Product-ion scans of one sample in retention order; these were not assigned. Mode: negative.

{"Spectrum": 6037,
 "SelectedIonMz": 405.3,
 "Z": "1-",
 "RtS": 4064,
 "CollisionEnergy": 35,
 "mz_array": [293.0, 311.1, 312.0, 329.5, 343.4, 361.3, 371.2, 389.3],
 "intensity_array": [9, 93, 12, 7, 38, 43, 6, 100]}

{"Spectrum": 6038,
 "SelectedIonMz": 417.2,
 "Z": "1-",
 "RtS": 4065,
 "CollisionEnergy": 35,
 "mz_array": [321.3, 335.3, 339.5, 349.0, 353.3, 371.2, 373.3, 379.2, 381.0, 399.2, 408.8],
 "intensity_array": [10, 12, 5, 10, 66, 100, 15, 17, 13, 28, 5]}

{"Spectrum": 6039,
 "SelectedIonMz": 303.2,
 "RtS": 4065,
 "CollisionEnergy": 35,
 "mz_array": [285.3],
 "intensity_array": [100]}

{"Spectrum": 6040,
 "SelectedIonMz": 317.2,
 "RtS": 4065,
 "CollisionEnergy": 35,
 "mz_array": [299.3],
 "intensity_array": [100]}

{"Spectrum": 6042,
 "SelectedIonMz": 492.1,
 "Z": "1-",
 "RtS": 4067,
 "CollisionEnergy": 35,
 "mz_array": [445.4, 454.3, 455.4, 456.3],
 "intensity_array": [11, 45, 23, 100]}

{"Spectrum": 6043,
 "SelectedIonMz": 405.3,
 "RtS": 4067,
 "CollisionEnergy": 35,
 "mz_array": [341.4, 359.2, 387.3],
 "intensity_array": [28, 100, 7]}

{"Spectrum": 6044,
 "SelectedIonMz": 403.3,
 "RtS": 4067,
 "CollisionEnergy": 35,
 "mz_array": [313.2, 317.2, 339.4, 357.2, 359.1, 375.0, 385.0, 395.3, 399.3],
 "intensity_array": [6, 5, 44, 100, 8, 5, 8, 7, 5]}

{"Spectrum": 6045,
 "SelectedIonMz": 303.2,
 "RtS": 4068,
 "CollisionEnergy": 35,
 "mz_array": [285.3],
 "intensity_array": [100]}

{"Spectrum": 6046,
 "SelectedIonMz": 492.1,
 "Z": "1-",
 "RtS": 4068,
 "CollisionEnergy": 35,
 "mz_array": [248.8, 407.2, 447.4, 448.4, 455.2, 456.2, 457.2, 458.3, 476.0],
 "intensity_array": [4, 4, 7, 12, 27, 100, 40, 49, 15]}

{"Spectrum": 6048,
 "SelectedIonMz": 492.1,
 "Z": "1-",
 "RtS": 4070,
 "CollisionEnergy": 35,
 "mz_array": [445.4, 446.4, 454.3, 455.3, 456.3],
 "intensity_array": [10, 9, 53, 33, 100]}

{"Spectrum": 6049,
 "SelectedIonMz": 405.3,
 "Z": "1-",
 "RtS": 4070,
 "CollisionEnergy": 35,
 "mz_array": [341.3, 359.3, 387.0, 387.6],
 "intensity_array": [21, 100, 7, 5]}

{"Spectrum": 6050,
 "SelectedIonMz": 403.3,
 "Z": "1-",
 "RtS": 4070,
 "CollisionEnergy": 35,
 "mz_array": [241.3, 249.1, 261.1, 268.2, 281.3, 289.1, 297.2, 324.3, 339.4, 356.6, 357.3, 367.3, 374.9, 383.3, 385.2, 385.8],
 "intensity_array": [8, 9, 8, 4, 5, 8, 4, 5, 74, 9, 100, 14, 5, 8, 62, 5]}

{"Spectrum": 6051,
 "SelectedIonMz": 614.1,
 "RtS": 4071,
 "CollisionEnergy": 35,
 "mz_array": [239.8, 382.2, 400.2, 412.2, 430.5, 456.4, 497.6, 513.8, 517.2, 546.1, 553.9, 555.3, 567.7, 569.2, 576.2, 582.9, 584.2, 586.8, 595.6, 597.4, 604.4, 614.1],
 "intensity_array": [21, 13, 5, 9, 21, 8, 29, 17, 9, 8, 10, 58, 15, 26, 26, 14, 9, 28, 100, 18, 13, 57]}

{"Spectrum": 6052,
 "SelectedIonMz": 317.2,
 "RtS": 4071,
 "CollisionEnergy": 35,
 "mz_array": [299.3, 301.3],
 "intensity_array": [100, 6]}

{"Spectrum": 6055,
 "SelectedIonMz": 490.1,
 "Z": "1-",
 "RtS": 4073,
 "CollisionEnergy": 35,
 "mz_array": [454.2],
 "intensity_array": [100]}

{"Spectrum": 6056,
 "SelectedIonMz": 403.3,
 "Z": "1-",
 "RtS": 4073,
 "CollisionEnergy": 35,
 "mz_array": [261.4, 275.1, 307.0, 339.2, 349.5, 357.3, 359.9, 385.3, 397.2],
 "intensity_array": [4, 6, 7, 43, 5, 100, 5, 43, 4]}

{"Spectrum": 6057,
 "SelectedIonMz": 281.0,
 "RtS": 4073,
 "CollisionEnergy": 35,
 "mz_array": [129.4, 165.1, 235.0, 237.0, 240.8, 253.1, 261.3, 263.0, 264.0, 265.1],
 "intensity_array": [6, 6, 41, 71, 17, 5, 5, 100, 5, 72]}

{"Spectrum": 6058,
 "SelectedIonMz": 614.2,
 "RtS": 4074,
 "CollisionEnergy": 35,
 "mz_array": [318.7, 329.3, 333.8, 499.9, 500.5, 516.8, 518.0, 518.8, 540.4, 545.8, 546.8, 550.1, 557.0, 568.8, 569.5, 570.5, 577.5, 578.2, 586.6, 595.6, 596.2, 597.4, 600.7, 605.5, 614.6],
 "intensity_array": [13, 100, 64, 29, 19, 83, 11, 65, 69, 42, 37, 23, 47, 8, 81, 17, 45, 45, 65, 23, 32, 27, 34, 26, 15]}

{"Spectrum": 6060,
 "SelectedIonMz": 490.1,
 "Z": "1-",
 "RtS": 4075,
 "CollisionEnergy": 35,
 "mz_array": [454.2],
 "intensity_array": [100]}

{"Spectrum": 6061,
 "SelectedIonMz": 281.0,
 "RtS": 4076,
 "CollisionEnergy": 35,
 "mz_array": [164.8, 220.9, 222.9, 235.0, 237.1, 241.1, 245.0, 253.2, 261.0, 263.0, 265.1],
 "intensity_array": [7, 6, 5, 40, 32, 8, 12, 15, 6, 100, 90]}

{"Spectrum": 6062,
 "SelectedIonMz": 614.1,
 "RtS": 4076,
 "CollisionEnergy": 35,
 "mz_array": [270.0, 365.4, 483.9, 496.5, 517.3, 536.0, 543.0, 553.4, 568.4, 569.2, 575.5, 582.8, 584.8, 594.6, 597.0, 599.3, 609.6],
 "intensity_array": [11, 24, 26, 31, 14, 32, 29, 14, 43, 24, 12, 100, 8, 61, 20, 22, 80]}

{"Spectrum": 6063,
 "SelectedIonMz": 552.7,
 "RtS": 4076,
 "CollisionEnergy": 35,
 "mz_array": [202.1, 203.8, 219.9, 221.9, 428.2, 456.2, 457.4, 484.7, 490.3, 508.9, 514.4, 516.4, 517.3, 534.3, 535.4, 552.5],
 "intensity_array": [5, 27, 10, 100, 10, 97, 20, 9, 5, 9, 11, 37, 4, 4, 5, 6]}

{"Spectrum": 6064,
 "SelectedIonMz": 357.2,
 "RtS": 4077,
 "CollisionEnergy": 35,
 "mz_array": [215.1, 229.1, 257.2, 271.3, 285.2, 297.3, 299.1, 310.9, 313.3, 315.4, 323.4, 339.3, 341.2],
 "intensity_array": [8, 5, 5, 6, 5, 6, 8, 22, 6, 6, 10, 100, 9]}

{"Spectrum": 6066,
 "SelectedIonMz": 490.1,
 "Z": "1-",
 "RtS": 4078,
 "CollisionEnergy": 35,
 "mz_array": [454.3],
 "intensity_array": [100]}

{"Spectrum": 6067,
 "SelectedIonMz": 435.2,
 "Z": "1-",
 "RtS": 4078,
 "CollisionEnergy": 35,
 "mz_array": [160.8, 170.7, 185.3, 193.2, 209.5, 219.9, 229.2, 245.3, 247.0, 267.3, 271.2, 277.2, 288.9, 295.4, 299.2, 321.5, 335.2, 339.3, 349.0, 353.4, 357.6, 366.7, 371.1, 376.9, 389.2, 390.5, 391.5, 392.6, 395.4, 398.1, 399.1, 400.1, 403.6, 417.2, 419.0, 425.8],
 "intensity_array": [10, 13, 5, 8, 11, 10, 14, 9, 10, 7, 14, 24, 8, 10, 16, 12, 6, 13, 12, 27, 12, 10, 18, 26, 99, 41, 39, 11, 11, 11, 15, 50, 53, 100, 15, 20]}

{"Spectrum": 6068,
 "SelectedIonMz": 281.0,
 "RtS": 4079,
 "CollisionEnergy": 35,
 "mz_array": [192.8, 197.2, 220.9, 235.1, 237.0, 239.2, 254.2, 263.2, 265.0],
 "intensity_array": [8, 5, 16, 42, 55, 9, 5, 100, 80]}

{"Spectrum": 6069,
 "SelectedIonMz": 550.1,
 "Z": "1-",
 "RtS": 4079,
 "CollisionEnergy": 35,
 "mz_array": [203.8, 219.9, 221.9, 456.4, 460.3, 461.9, 484.3, 490.0, 506.0, 507.0, 507.9, 514.1, 516.4, 534.0, 534.9],
 "intensity_array": [20, 8, 89, 100, 5, 11, 8, 12, 7, 9, 4, 14, 26, 19, 4]}

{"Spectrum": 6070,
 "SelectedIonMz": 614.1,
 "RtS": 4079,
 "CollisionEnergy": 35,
 "mz_array": [298.1, 409.1, 452.3, 457.3, 486.2, 493.8, 496.1, 508.4, 514.7, 517.2, 518.5, 524.5, 525.8, 539.5, 545.9, 546.8, 554.9, 563.9, 567.2, 568.0, 583.6, 595.5, 596.3, 610.7],
 "intensity_array": [6, 12, 19, 4, 22, 41, 17, 15, 24, 11, 5, 16, 6, 8, 7, 8, 7, 6, 17, 25, 26, 100, 16, 9]}

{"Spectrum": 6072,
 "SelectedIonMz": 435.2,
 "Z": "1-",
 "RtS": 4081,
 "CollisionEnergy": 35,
 "mz_array": [136.2, 157.1, 171.2, 195.2, 211.3, 220.3, 227.3, 235.0, 275.2, 299.0, 317.3, 321.3, 324.1, 335.6, 339.1, 347.4, 353.4, 355.4, 357.3, 361.1, 367.2, 389.0, 389.8, 391.2, 397.9, 399.2, 400.5, 417.5],
 "intensity_array": [4, 16, 6, 6, 10, 14, 9, 15, 11, 28, 11, 28, 13, 8, 11, 9, 14, 9, 9, 17, 22, 100, 21, 39, 6, 24, 23, 20]}

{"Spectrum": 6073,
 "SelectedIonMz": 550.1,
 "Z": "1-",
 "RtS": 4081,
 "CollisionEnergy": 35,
 "mz_array": [203.8, 219.7, 221.9, 243.9, 259.3, 364.3, 446.7, 456.2, 506.0, 507.4, 508.4, 514.3, 516.3, 532.8, 534.1],
 "intensity_array": [10, 5, 82, 4, 5, 6, 6, 100, 10, 19, 5, 5, 39, 8, 18]}

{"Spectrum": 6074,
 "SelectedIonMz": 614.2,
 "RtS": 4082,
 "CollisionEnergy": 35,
 "mz_array": [227.1, 262.1, 293.9, 363.4, 385.0, 401.4, 409.7, 419.1, 469.6, 513.0, 518.1, 526.3, 527.9, 550.2, 552.9, 567.4, 568.3, 572.4, 574.1, 577.9, 593.8, 596.2, 598.1, 605.4],
 "intensity_array": [6, 23, 31, 10, 9, 39, 12, 7, 82, 62, 45, 29, 41, 22, 30, 39, 100, 41, 69, 25, 14, 23, 15, 39]}

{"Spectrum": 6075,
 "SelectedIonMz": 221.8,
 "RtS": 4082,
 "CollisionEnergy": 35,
 "mz_array": [177.0, 179.3, 203.9],
 "intensity_array": [5, 5, 100]}

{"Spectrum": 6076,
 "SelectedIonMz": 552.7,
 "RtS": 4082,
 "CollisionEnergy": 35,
 "mz_array": [202.0, 203.8, 220.0, 221.9, 366.4, 454.4, 455.7, 456.3, 457.2, 485.2, 506.0, 507.1, 508.2, 509.0, 513.7, 514.4, 516.2, 517.1, 534.0, 535.1],
 "intensity_array": [5, 30, 5, 100, 6, 10, 14, 99, 16, 9, 6, 24, 5, 5, 12, 11, 25, 7, 6, 12]}

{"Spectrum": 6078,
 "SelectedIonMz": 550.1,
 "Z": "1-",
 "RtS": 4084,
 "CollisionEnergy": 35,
 "mz_array": [166.8, 201.7, 219.9, 434.1, 454.4, 514.2, 531.9],
 "intensity_array": [8, 8, 53, 4, 100, 35, 6]}

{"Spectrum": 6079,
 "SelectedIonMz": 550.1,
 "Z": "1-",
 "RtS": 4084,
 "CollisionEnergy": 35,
 "mz_array": [203.9, 219.9, 221.9, 455.7, 456.3, 466.9, 469.2, 477.0, 494.8, 505.9, 508.5, 514.1, 515.9],
 "intensity_array": [11, 5, 75, 26, 100, 7, 7, 5, 4, 7, 4, 23, 12]}

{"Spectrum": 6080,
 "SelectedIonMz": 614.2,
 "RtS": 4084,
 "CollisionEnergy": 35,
 "mz_array": [243.5, 282.1, 311.2, 315.8, 358.3, 447.9, 462.1, 488.4, 499.6, 500.6, 518.7, 525.3, 526.0, 529.1, 540.1, 546.3, 567.9, 569.0, 570.2, 571.0, 576.4, 578.3, 595.2, 596.2, 596.8],
 "intensity_array": [11, 20, 22, 26, 9, 6, 23, 13, 15, 18, 16, 27, 9, 5, 10, 26, 91, 96, 100, 12, 11, 10, 15, 7, 51]}

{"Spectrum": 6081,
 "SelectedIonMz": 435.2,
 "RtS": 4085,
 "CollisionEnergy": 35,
 "mz_array": [233.2, 245.3, 247.3, 248.2, 277.0, 285.8, 304.9, 317.2, 335.3, 339.3, 345.3, 353.5, 355.4, 366.9, 371.4, 374.9, 387.9, 389.0, 389.7, 390.6, 391.4, 392.8, 397.1, 399.0, 400.4, 405.1, 407.0, 415.0, 417.1, 419.9, 426.1],
 "intensity_array": [5, 4, 12, 9, 24, 21, 17, 4, 14, 39, 28, 18, 4, 26, 12, 9, 6, 100, 10, 5, 5, 5, 15, 19, 13, 10, 8, 18, 75, 10, 15]}

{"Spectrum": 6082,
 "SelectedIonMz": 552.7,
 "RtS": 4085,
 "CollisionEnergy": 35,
 "mz_array": [203.8, 221.8, 222.9, 295.1, 456.2, 457.3, 506.4, 507.3, 514.3, 516.2, 517.0, 534.2, 535.1],
 "intensity_array": [18, 60, 8, 5, 100, 13, 6, 6, 9, 26, 9, 5, 5]}

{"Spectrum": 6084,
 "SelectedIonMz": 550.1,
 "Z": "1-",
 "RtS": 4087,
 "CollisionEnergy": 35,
 "mz_array": [201.8, 219.9, 454.3, 514.3],
 "intensity_array": [13, 64, 100, 40]}

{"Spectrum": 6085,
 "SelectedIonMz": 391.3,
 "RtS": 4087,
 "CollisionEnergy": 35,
 "mz_array": [317.2, 319.0, 327.2, 334.2, 337.0, 345.1, 371.3, 373.1, 374.2],
 "intensity_array": [7, 6, 8, 4, 5, 100, 4, 11, 10]}

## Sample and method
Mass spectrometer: LTQ-FT (Thermo Fisher Scientific)
Sample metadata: a blank or control run
Dataset: LC-MS analysis of parsley
Repository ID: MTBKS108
